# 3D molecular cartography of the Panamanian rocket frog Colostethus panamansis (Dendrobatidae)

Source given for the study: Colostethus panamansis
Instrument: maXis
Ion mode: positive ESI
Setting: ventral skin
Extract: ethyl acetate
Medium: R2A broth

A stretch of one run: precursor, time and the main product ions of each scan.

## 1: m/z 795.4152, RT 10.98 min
142.959 38
159.030 37
167.105 44
191.118 36
222.114 39
227.084 42
244.165 42
323.335 40
335.064 38
337.269 66
389.218 38
411.266 39
466.181 38
481.244 37
483.323 48
510.007 36
611.329 38
693.812 42
705.413 89
706.426 95
728.339 39
795.415 999

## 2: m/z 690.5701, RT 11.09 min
135.133 112
142.948 64
176.162 51
176.997 43
239.253 89
259.104 63
265.272 58
280.098 43
293.240 44
311.284 43
321.271 59
347.130 47
377.263 65
393.285 51
396.314 46
438.351 45
547.532 170
548.541 56
549.540 999
550.544 492
551.557 257
552.554 83

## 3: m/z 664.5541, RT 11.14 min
96.109 45
111.132 54
147.118 41
187.140 44
211.241 138
212.244 43
239.280 55
254.290 105
285.289 93
319.281 71
321.284 42
349.230 51
351.274 50
361.291 38
367.315 48
517.352 41
521.547 111
522.554 68
523.561 999
524.566 351
525.564 71
622.144 71

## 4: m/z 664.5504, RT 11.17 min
95.106 38
97.121 42
123.139 35
211.238 75
233.204 41
239.274 53
254.289 131
284.811 38
285.289 112
313.333 46
314.327 45
335.286 56
352.091 39
365.207 47
521.550 86
522.542 71
523.463 55
523.559 999
524.558 402
525.544 42
622.141 82
646.445 34

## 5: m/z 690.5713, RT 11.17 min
97.119 70
109.122 51
171.088 43
205.150 41
211.241 116
213.209 42
214.098 48
237.150 60
239.273 69
251.166 43
273.201 53
275.227 43
280.309 82
313.316 45
377.227 44
378.250 46
547.554 61
548.564 60
549.578 999
550.584 487
551.583 188
552.598 73

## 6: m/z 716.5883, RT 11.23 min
95.100 90
97.115 59
109.119 65
137.155 66
142.049 72
206.160 59
212.198 218
237.262 62
308.342 151
311.315 60
339.352 95
341.265 65
403.113 65
421.309 157
551.586 60
575.482 62
575.599 999
576.603 497
577.610 758
578.617 251
579.618 60
713.621 79

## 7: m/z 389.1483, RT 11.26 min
95.105 46
117.982 44
157.113 56
167.080 55
168.080 48
191.139 42
207.073 85
210.188 42
223.102 371
224.098 89
225.081 999
226.086 204
227.058 130
227.090 49
232.085 42
243.095 66
247.066 46
281.101 43
283.084 127
299.113 356
300.111 161
301.111 70

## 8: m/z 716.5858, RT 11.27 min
95.106 43
107.100 37
121.121 48
123.059 38
125.075 38
135.138 86
211.120 48
225.162 45
237.264 90
265.296 93
282.234 57
308.345 77
338.291 47
341.259 38
421.302 41
462.201 44
567.461 53
575.599 999
576.601 294
577.619 579
578.616 144
579.625 54

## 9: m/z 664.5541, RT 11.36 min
109.121 81
118.994 23
137.086 30
159.063 25
211.245 74
212.243 25
239.278 43
251.167 27
254.287 100
255.290 45
280.162 23
285.288 58
305.283 23
387.305 23
521.545 67
522.540 28
523.560 999
524.561 327
525.572 33
622.139 30
661.557 33
662.542 31

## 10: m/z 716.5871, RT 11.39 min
99.061 34
109.121 47
121.120 88
123.139 41
149.159 62
195.124 34
201.162 34
219.248 49
237.259 121
247.283 33
265.190 38
265.298 89
280.312 51
301.193 30
311.307 50
339.346 42
454.374 44
572.563 31
575.600 999
576.605 400
577.609 281
578.615 83

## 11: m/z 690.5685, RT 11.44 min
109.118 27
111.137 27
121.119 30
135.142 44
137.153 30
149.153 38
211.118 30
219.246 38
237.262 56
239.275 49
280.313 54
311.307 32
331.186 26
397.162 21
454.370 26
524.569 22
547.564 51
549.580 999
550.583 430
551.593 138
552.588 40

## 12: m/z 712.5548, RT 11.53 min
121.082 50
121.122 47
145.089 34
164.035 214
190.143 37
219.246 42
237.265 79
311.309 51
341.261 69
365.194 43
386.286 36
413.283 58
425.751 44
549.575 174
550.584 54
571.563 164
572.561 69
575.597 999
587.586 40
669.556 66
695.554 42
709.582 66

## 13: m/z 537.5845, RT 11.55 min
105.087 51
177.116 58
225.146 56
256.305 243
281.343 226
282.325 999
283.075 78
283.326 242
284.339 157
285.099 61
299.353 117
300.353 109
300.798 43
311.347 111
330.138 44
345.089 49
359.077 57
461.362 52
472.848 57
485.410 109
535.434 44
535.497 43

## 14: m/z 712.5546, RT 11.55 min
109.122 38
120.986 86
121.123 68
135.136 39
149.151 36
164.035 146
219.251 62
231.127 34
237.257 41
265.301 64
280.309 43
310.762 33
353.247 39
359.169 47
415.205 46
549.586 96
571.555 160
572.563 72
575.598 999
669.551 103
709.573 35
710.553 65

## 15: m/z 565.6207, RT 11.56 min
125.078 68
236.097 59
245.284 57
251.162 101
252.090 63
281.343 187
282.327 999
283.328 105
284.325 57
292.176 80
299.355 235
309.377 264
310.361 679
311.365 218
312.365 66
314.056 60
327.389 244
328.302 63
372.218 57
386.272 59
563.244 73
563.364 61

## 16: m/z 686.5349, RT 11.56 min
95.099 53
120.985 64
123.138 42
137.153 49
164.036 172
211.117 68
211.243 48
237.258 109
239.277 135
246.719 44
280.326 41
311.311 41
339.351 53
371.240 46
389.265 41
419.238 41
523.560 215
547.560 60
548.568 44
549.580 999
643.539 80
684.545 39

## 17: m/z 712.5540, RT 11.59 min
95.098 63
109.123 93
111.096 44
120.985 150
135.138 86
137.159 55
149.153 56
164.036 374
219.247 52
237.259 148
253.181 47
265.301 56
280.308 44
308.352 59
311.196 44
549.579 184
550.598 49
571.553 48
572.566 90
575.599 999
575.662 49
669.556 110

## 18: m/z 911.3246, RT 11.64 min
239.135 81
252.069 71
258.187 71
283.175 69
313.074 71
335.231 74
339.349 105
355.175 80
414.376 80
424.157 88
473.337 75
542.341 86
554.040 77
554.099 999
555.107 120
631.416 78
734.580 85
735.614 106
795.460 88
819.547 88
877.567 84
909.567 169

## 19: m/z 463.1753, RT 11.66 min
167.081 124
169.062 59
207.069 97
211.062 84
223.101 823
224.102 142
225.080 960
226.082 347
227.062 150
228.069 80
229.052 63
245.066 98
281.095 179
283.070 58
283.097 87
285.061 94
299.113 999
300.110 466
301.111 172
303.072 65
355.128 98
418.253 104

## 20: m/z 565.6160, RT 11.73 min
166.154 40
205.122 42
209.153 40
277.169 40
281.337 114
282.325 999
283.327 227
299.355 137
309.374 86
310.362 617
311.370 122
327.389 247
328.390 91
347.319 43
358.005 42
413.415 41
477.290 62
517.350 41
519.353 41
521.293 60
562.488 54
563.453 54

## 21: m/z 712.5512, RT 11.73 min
95.103 54
109.118 44
120.984 84
121.120 40
135.137 70
146.019 83
164.036 285
237.260 94
265.295 113
280.315 61
413.272 45
415.291 42
549.579 243
550.585 92
571.564 214
572.569 107
573.569 40
575.595 999
575.772 39
669.556 146
670.548 71
709.597 52

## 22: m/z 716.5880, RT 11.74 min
95.101 27
109.120 44
120.986 31
135.138 39
137.156 24
149.159 25
155.034 23
163.172 33
164.031 23
237.259 103
238.265 21
265.295 80
280.311 62
308.342 49
311.305 29
312.310 21
340.347 23
550.584 31
575.598 999
576.603 431
577.611 213
578.615 44

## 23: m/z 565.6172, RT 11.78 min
199.164 51
209.113 50
221.150 37
239.108 41
281.341 127
282.325 999
283.324 210
299.352 159
300.362 67
309.377 165
310.307 49
310.361 909
311.367 241
327.392 124
328.393 68
344.195 37
365.199 46
391.228 38
521.897 37
562.503 39
563.393 36
563.493 85

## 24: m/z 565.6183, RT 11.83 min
107.103 50
137.117 37
174.111 38
204.168 39
281.342 156
282.325 999
283.329 313
284.342 77
299.141 37
299.320 41
299.358 263
300.356 81
309.379 106
310.362 974
311.367 291
312.367 45
327.388 309
328.393 91
350.282 38
477.292 59
562.494 49
563.471 61

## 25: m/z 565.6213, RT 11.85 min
183.132 31
228.147 33
281.341 152
282.324 999
283.327 214
284.335 33
299.353 288
303.182 30
309.378 143
310.362 935
311.361 200
312.371 46
313.105 32
324.162 32
327.394 155
328.404 32
377.225 33
432.281 30
520.366 40
562.494 43
563.409 50
563.506 60

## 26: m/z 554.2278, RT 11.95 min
109.122 106
207.068 141
223.100 570
224.098 122
225.077 443
226.083 142
267.044 161
269.021 133
281.099 195
282.312 98
285.056 319
287.054 148
299.111 674
300.109 83
301.103 147
323.231 97
355.127 999
356.131 318
359.087 126
550.722 81
551.721 264
552.454 90

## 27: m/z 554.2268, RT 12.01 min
167.083 65
207.067 72
223.100 872
224.101 161
225.082 705
226.081 187
227.071 80
267.040 75
269.023 85
281.098 118
285.057 568
286.056 146
299.111 873
300.112 274
301.107 136
303.069 201
355.128 999
356.130 286
357.124 207
359.085 84
371.162 140
373.139 74

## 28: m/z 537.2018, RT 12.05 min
101.125 70
107.103 63
223.098 88
225.078 125
281.343 105
282.329 999
283.080 70
283.334 119
285.058 177
285.091 92
299.358 220
300.118 65
301.094 69
302.110 100
303.066 65
355.129 249
357.120 105
359.096 77
461.356 154
485.389 122
535.379 71
535.478 76

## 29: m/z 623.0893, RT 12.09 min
269.983 95
287.993 50
289.994 107
291.988 51
310.009 51
332.007 152
350.021 59
352.018 117
354.011 71
374.028 62
394.037 306
395.040 51
414.043 228
416.043 145
456.064 270
458.062 62
476.073 247
478.069 405
479.066 93
540.095 999
541.095 134
558.108 380

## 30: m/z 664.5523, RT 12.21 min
109.119 77
137.152 51
142.987 75
173.158 60
195.150 63
203.161 52
211.242 165
215.034 59
215.179 54
254.298 100
279.202 77
282.322 98
311.194 51
315.200 56
345.205 88
450.360 62
523.557 999
524.567 475
525.561 77
537.145 54
552.426 73
557.451 70

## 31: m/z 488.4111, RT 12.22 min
109.059 420
123.056 288
150.123 451
159.136 311
209.045 381
231.036 291
239.173 288
240.057 428
248.128 319
276.083 319
279.241 354
309.239 323
315.320 323
367.107 377
369.243 299
407.419 365
408.362 323
431.276 327
444.420 999
446.422 443
485.424 528
486.290 354

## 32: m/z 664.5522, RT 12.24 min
97.115 73
135.061 51
136.089 76
137.162 50
211.246 78
239.273 104
254.287 59
259.988 51
286.286 104
307.194 52
313.336 55
341.226 50
395.326 63
398.182 69
495.357 71
522.544 80
523.557 999
524.561 410
601.375 64
622.127 83
647.650 55
661.584 61

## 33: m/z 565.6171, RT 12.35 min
103.028 46
155.088 72
181.027 58
201.037 47
211.057 51
262.982 49
275.164 52
281.332 201
282.316 999
283.311 90
295.115 57
299.344 132
309.369 165
310.351 795
311.352 56
313.355 47
327.382 119
476.286 50
477.273 110
508.277 46
531.242 52
562.407 55

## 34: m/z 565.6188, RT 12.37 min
173.096 105
185.151 59
191.192 73
193.101 81
235.167 76
268.998 78
281.323 178
282.307 898
283.311 189
299.335 150
300.334 82
309.355 62
310.344 999
311.341 396
312.341 61
312.365 66
327.371 326
477.262 238
507.335 79
518.306 64
563.367 81
563.419 76

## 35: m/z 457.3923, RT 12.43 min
141.139 33
206.142 34
209.101 29
221.139 32
238.133 29
239.126 41
247.079 38
258.078 39
262.154 28
269.068 29
273.173 45
291.228 28
302.161 38
311.200 30
312.229 40
329.273 35
344.060 33
373.244 40
454.465 29
455.280 40
455.372 41
457.391 999

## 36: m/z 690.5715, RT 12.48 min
95.095 37
109.111 63
125.066 23
135.109 28
135.129 35
177.186 26
213.073 26
221.248 26
237.243 53
239.261 48
241.145 26
280.285 38
300.093 23
311.283 35
312.297 24
545.355 25
549.538 999
550.548 352
551.557 60
627.231 24
634.205 28
688.499 24

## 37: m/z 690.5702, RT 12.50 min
95.094 89
96.934 35
99.133 33
121.109 52
135.125 33
137.144 78
145.043 41
219.232 40
237.239 87
252.105 30
258.111 31
280.285 49
286.184 31
289.276 31
313.308 43
359.061 31
489.101 32
524.529 70
547.529 40
549.540 999
550.542 355
551.546 160

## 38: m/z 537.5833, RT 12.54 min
122.086 29
133.099 44
163.082 33
219.046 38
281.325 109
282.305 999
283.075 61
283.151 30
283.305 153
285.085 38
289.061 36
295.176 46
299.329 125
300.339 52
327.023 30
343.229 29
351.227 37
356.173 39
462.323 40
485.367 50
535.343 34
537.585 37

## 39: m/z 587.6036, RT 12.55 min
123.046 61
134.099 77
146.114 66
204.087 77
209.037 69
211.108 104
231.228 61
259.110 65
260.086 76
285.200 86
308.323 85
317.027 65
318.061 69
323.135 79
326.344 73
395.347 58
405.299 65
457.315 94
522.515 72
530.388 68
536.906 75
587.602 999

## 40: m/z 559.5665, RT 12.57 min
155.085 33
196.145 30
201.132 33
209.097 59
211.114 36
213.129 33
215.152 39
230.067 34
239.138 39
255.140 27
273.038 28
274.030 30
309.236 28
319.282 34
361.114 34
401.025 27
470.189 40
510.310 33
557.365 27
557.487 70
557.551 31
559.571 999

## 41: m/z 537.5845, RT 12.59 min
109.073 25
109.115 30
133.116 27
169.056 31
220.033 27
239.113 24
281.172 25
281.323 130
282.305 999
283.299 78
285.060 26
294.205 31
299.333 212
300.338 43
368.955 26
381.319 25
461.319 26
462.331 41
485.349 27
492.248 35
535.381 28
537.589 30

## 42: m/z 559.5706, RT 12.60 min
133.004 28
135.094 52
137.123 52
171.115 44
183.779 30
193.133 39
217.024 26
233.140 30
234.031 34
263.185 43
273.162 28
277.243 33
287.189 35
306.167 26
403.285 33
514.478 35
515.349 38
517.316 32
517.762 29
521.346 27
557.454 32
559.568 999

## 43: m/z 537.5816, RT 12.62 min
138.140 21
153.103 34
173.137 24
217.142 24
242.205 22
255.269 22
263.203 24
281.319 169
282.305 999
283.054 31
283.308 211
284.355 21
299.331 168
300.340 53
365.206 26
461.314 30
501.065 22
535.265 22

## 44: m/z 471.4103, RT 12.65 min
104.054 53
106.055 39
163.123 54
175.168 43
177.144 50
181.096 45
205.140 37
213.058 43
223.111 43
251.154 52
258.106 48
286.047 53
293.179 54
317.240 49
321.203 52
357.268 37
368.382 45
379.202 48
433.111 49
469.256 112
469.384 41
471.409 999

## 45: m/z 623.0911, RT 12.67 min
126.006 55
248.999 56
267.970 63
269.959 71
290.953 54
291.965 85
331.982 115
351.996 91
353.991 51
394.005 248
395.000 56
396.005 64
414.013 138
416.014 116
456.023 115
458.015 73
476.036 221
478.034 429
540.053 768
541.057 95
558.068 334
623.089 999

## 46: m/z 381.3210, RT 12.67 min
110.068 73
112.086 113
121.076 110
126.100 215
152.085 70
178.094 103
208.119 102
211.110 73
225.186 80
234.130 230
236.155 124
237.132 97
263.163 114
263.192 101
279.185 142
291.194 405
292.199 118
336.259 380
337.257 175
379.249 73
379.284 87
381.321 999

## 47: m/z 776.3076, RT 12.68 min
167.069 164
223.085 355
225.063 132
281.074 75
285.033 176
297.114 117
299.091 475
300.091 155
301.088 73
303.046 83
341.051 103
355.101 999
356.103 258
357.096 195
358.097 61
359.062 503
360.063 183
371.134 241
372.137 88
373.137 113
429.122 80
446.164 58

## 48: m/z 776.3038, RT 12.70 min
167.072 174
223.085 341
225.066 146
267.024 70
281.075 113
285.035 174
297.115 106
299.091 635
300.088 164
301.084 123
341.048 95
355.103 999
356.101 221
357.105 137
359.060 568
360.056 120
361.065 167
371.134 198
373.124 128
429.127 255
445.169 94
503.159 91

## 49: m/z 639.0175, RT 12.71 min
115.083 460
117.101 800
118.103 225
175.151 999
177.129 223
186.137 230
199.164 247
213.044 232
215.163 230
226.130 235
227.058 288
233.195 697
252.027 230
291.231 292
323.186 364
327.168 266
330.232 273
371.272 338
387.267 259
389.317 273
458.839 311
637.479 345

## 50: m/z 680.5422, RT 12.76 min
101.081 49
269.170 48
280.120 48
337.195 50
391.050 70
439.249 199
495.313 896
496.312 292
499.533 52
551.321 97
551.385 999
552.381 268
553.381 51
592.295 57
607.452 490
608.442 100
663.510 215
664.531 140
677.477 77
677.556 82
678.489 52
680.541 91

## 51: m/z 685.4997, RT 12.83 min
118.099 14
121.003 18
123.052 14
133.077 13
133.096 24
175.164 14
189.117 13
239.222 13
307.138 15
404.256 14
440.246 21
441.248 16
496.330 17
497.312 20
546.506 22
609.450 17
665.541 21
682.336 17
683.393 13
683.443 17
683.504 18
685.498 999

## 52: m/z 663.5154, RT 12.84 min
129.113 75
197.099 94
227.224 106
227.984 86
230.107 86
341.191 106
349.262 68
439.247 290
495.317 999
496.307 188
523.510 108
524.530 95
551.381 602
552.383 122
594.350 75
603.575 136
607.454 257
608.451 243
609.468 89
649.463 69
661.536 130
663.518 135

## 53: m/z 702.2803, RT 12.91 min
167.069 162
223.084 512
224.085 118
225.064 264
267.021 84
281.076 110
285.036 338
297.110 98
299.090 631
300.091 199
303.045 93
341.049 116
355.102 999
356.105 349
357.101 185
359.061 490
360.062 170
361.060 96
371.137 231
373.125 89
429.129 234
430.132 92

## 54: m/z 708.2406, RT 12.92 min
223.082 139
225.079 104
299.094 106
300.089 105
301.087 98
355.098 151
356.103 189
357.101 267
358.097 173
359.065 85
359.095 100
360.062 83
361.057 181
371.136 96
372.136 126
373.131 188
374.131 116
375.129 88
430.126 122
431.125 195
432.128 112
708.239 999

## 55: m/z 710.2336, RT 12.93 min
120.980 42
164.018 65
167.069 76
168.071 59
169.075 46
226.079 51
227.065 55
288.033 46
301.065 49
303.090 53
359.100 44
374.150 91
439.339 44
549.549 170
550.557 45
551.382 79
571.526 61
607.446 67
707.237 999
708.236 839
708.397 52
710.233 320

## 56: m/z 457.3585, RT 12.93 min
111.086 37
123.130 43
147.083 41
173.091 53
191.054 47
195.131 35
197.094 35
207.155 36
211.128 48
211.208 37
225.160 37
226.170 35
267.137 58
270.166 36
279.125 42
326.202 36
351.408 48
371.181 40
385.226 36
398.385 39
399.345 164
457.355 999

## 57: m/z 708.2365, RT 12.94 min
223.081 115
298.116 135
299.085 130
301.088 203
355.099 408
356.100 263
357.105 506
358.105 250
359.070 170
359.099 222
360.057 148
361.064 135
371.135 116
372.137 117
373.139 193
374.124 231
430.125 137
431.124 184
432.129 134
433.123 114
607.448 129
708.237 999

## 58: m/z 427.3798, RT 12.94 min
116.082 48
140.045 49
148.139 44
151.165 53
166.107 52
176.091 50
179.116 80
210.216 53
221.143 39
237.141 52
238.167 48
248.103 42
249.093 41
252.156 46
285.130 55
298.202 98
338.204 62
371.198 45
381.275 41
382.270 94
383.216 40
427.378 999

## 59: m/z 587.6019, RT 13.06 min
139.090 84
175.053 63
182.102 57
185.151 90
205.080 65
238.238 67
247.129 73
274.072 55
280.100 93
291.073 54
293.198 66
297.172 56
309.184 73
310.208 54
323.171 63
338.268 70
377.980 54
381.182 54
469.262 72
543.294 60
585.511 142
587.602 999

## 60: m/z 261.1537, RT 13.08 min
109.111 80
120.088 55
161.147 70
163.146 55
165.115 64
185.058 69
186.066 60
217.126 71
221.133 54
222.153 57
232.213 68
259.137 68
261.155 999

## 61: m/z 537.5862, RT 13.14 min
115.087 37
139.085 37
167.161 36
173.034 35
173.090 30
191.164 29
193.107 33
195.124 51
247.068 32
281.321 149
281.982 35
282.303 999
283.309 216
284.306 29
285.971 33
299.340 125
300.327 55
312.094 31
312.143 31
323.188 32
333.219 36
461.303 37

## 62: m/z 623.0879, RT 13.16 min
126.002 61
270.021 60
285.967 69
289.967 100
331.984 148
349.999 61
372.000 63
394.001 120
414.010 152
416.010 151
456.030 187
457.038 102
476.035 166
478.032 351
478.072 89
540.059 774
541.054 134
542.061 62
558.069 330
602.066 63
620.421 61
623.090 999

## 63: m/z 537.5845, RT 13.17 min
142.113 28
150.074 37
152.964 27
171.149 28
209.149 30
254.266 30
281.325 148
282.305 999
283.306 182
293.124 31
299.329 50
300.107 31
300.333 57
354.218 28
370.285 31
388.239 29
429.313 34
461.314 54
469.413 40
485.352 43
501.080 29
521.241 30
